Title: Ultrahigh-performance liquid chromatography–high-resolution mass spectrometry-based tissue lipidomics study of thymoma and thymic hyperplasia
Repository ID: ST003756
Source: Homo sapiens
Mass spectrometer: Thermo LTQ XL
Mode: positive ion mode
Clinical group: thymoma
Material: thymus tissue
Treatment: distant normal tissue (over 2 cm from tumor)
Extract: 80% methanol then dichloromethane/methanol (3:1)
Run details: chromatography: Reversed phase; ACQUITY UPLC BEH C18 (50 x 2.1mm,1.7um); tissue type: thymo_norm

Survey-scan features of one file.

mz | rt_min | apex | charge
777.677 | 15.48 | 3.3e3 | -
602.584 | 15.48 | 3.1e3 | -
712.643 | 15.50 | 4.8e4 | 1
679.706 | 15.50 | 4.6e4 | 1
872.706 | 15.50 | 9.4e3 | 1
198.728 | 15.50 | 5.4e3 | -
782.684 | 15.50 | 4.2e3 | -
684.611 | 15.52 | 4.4e4 | -
874.320 | 15.52 | 1.7e4 | 1
898.722 | 15.52 | 4.8e3 | 1
707.737 | 15.52 | 3.8e3 | -
922.722 | 15.52 | 3.4e3 | 1
833.840 | 15.54 | 2.0e4 | 1
809.702 | 15.54 | 3.3e3 | -
228.989 | 15.54 | 3.2e3 | -
846.691 | 15.55 | 9.9e3 | 1
859.855 | 15.55 | 5.8e3 | 1
741.598 | 15.55 | 3.9e3 | -
146.173 | 15.55 | 3.5e3 | -
850.294 | 15.57 | 5.3e3 | -
890.717 | 15.57 | 3.4e3 | -
138.054 | 15.59 | 9.7e3 | -
982.272 | 15.59 | 8.7e3 | 1
981.274 | 15.59 | 8.6e3 | -
806.684 | 15.59 | 6.3e3 | 1
662.678 | 15.59 | 3.9e3 | -
648.661 | 15.59 | 3.7e3 | -
890.721 | 15.59 | 3.6e3 | -
699.593 | 15.61 | 2.0e4 | 1
636.664 | 15.61 | 1.1e4 | 1
834.715 | 15.61 | 8.8e3 | 1
980.274 | 15.61 | 8.4e3 | -
632.631 | 15.61 | 7.6e3 | -
832.700 | 15.61 | 4.5e3 | -
672.623 | 15.61 | 3.3e3 | -
788.674 | 15.62 | 6.9e4 | 1
695.700 | 15.62 | 2.7e4 | 1
744.650 | 15.62 | 1.9e4 | 1
560.574 | 15.62 | 1.3e4 | 1
792.694 | 15.62 | 8.1e3 | -
966.808 | 15.62 | 7.3e3 | -
665.688 | 15.62 | 6.9e3 | -
880.755 | 15.62 | 6.4e3 | -
272.937 | 15.62 | 6.4e3 | -
388.340 | 15.62 | 4.5e3 | -
123.091 | 15.62 | 3.3e3 | -
429.236 | 15.62 | 3.2e3 | -
934.804 | 15.64 | 4.8e4 | 1
906.772 | 15.64 | 2.3e4 | 1
101.868 | 15.64 | 8.3e3 | -
851.749 | 15.64 | 3.4e3 | -
824.730 | 15.66 | 5.4e3 | 1
151.096 | 15.66 | 4.8e3 | -
848.729 | 15.66 | 3.5e3 | 1
960.819 | 15.68 | 2.4e4 | 1
830.660 | 15.68 | 1.4e4 | 1
796.700 | 15.68 | 6.3e3 | 1
307.054 | 15.68 | 4.0e3 | -
842.721 | 15.69 | 6.9e4 | -
814.689 | 15.69 | 5.2e4 | -
864.762 | 15.69 | 2.6e4 | 1
838.746 | 15.69 | 6.0e3 | 1
678.672 | 15.69 | 5.2e3 | 1
729.600 | 15.69 | 4.3e3 | -
881.758 | 15.69 | 3.9e3 | 1
331.339 | 15.69 | 3.1e3 | -
762.659 | 15.71 | 6.4e4 | 1
791.693 | 15.71 | 4.1e4 | -
116.070 | 15.71 | 2.5e4 | -
144.065 | 15.71 | 6.4e3 | -
850.745 | 15.71 | 4.8e3 | -
864.703 | 15.71 | 4.7e3 | 1
896.736 | 15.71 | 3.7e3 | -
724.642 | 15.73 | 1.2e4 | 1
137.045 | 15.73 | 1.1e4 | -
894.798 | 15.73 | 5.7e3 | -
968.824 | 15.73 | 5.7e3 | 1
970.840 | 15.73 | 5.0e3 | -
698.626 | 15.73 | 4.8e3 | -
761.861 | 15.73 | 3.0e3 | -
944.825 | 15.75 | 7.5e4 | 1
650.678 | 15.75 | 4.1e3 | -
810.715 | 15.75 | 3.2e3 | -
750.658 | 15.76 | 2.1e4 | 1
144.101 | 15.76 | 1.3e4 | -
652.657 | 15.76 | 5.3e3 | -
588.604 | 15.76 | 4.9e3 | -
778.689 | 15.78 | 3.4e4 | 1
906.808 | 15.78 | 3.7e3 | 1
801.670 | 15.78 | 3.6e3 | -
130.122 | 15.78 | 3.4e3 | -
129.101 | 15.78 | 3.1e3 | -
840.704 | 15.80 | 2.3e4 | 1
103.122 | 15.80 | 1.3e4 | -
904.792 | 15.80 | 3.8e3 | -
868.736 | 15.82 | 2.9e4 | 1
136.061 | 15.82 | 6.9e3 | -
830.719 | 15.82 | 6.8e3 | -
896.754 | 15.82 | 4.5e3 | -
876.761 | 15.82 | 3.9e3 | -
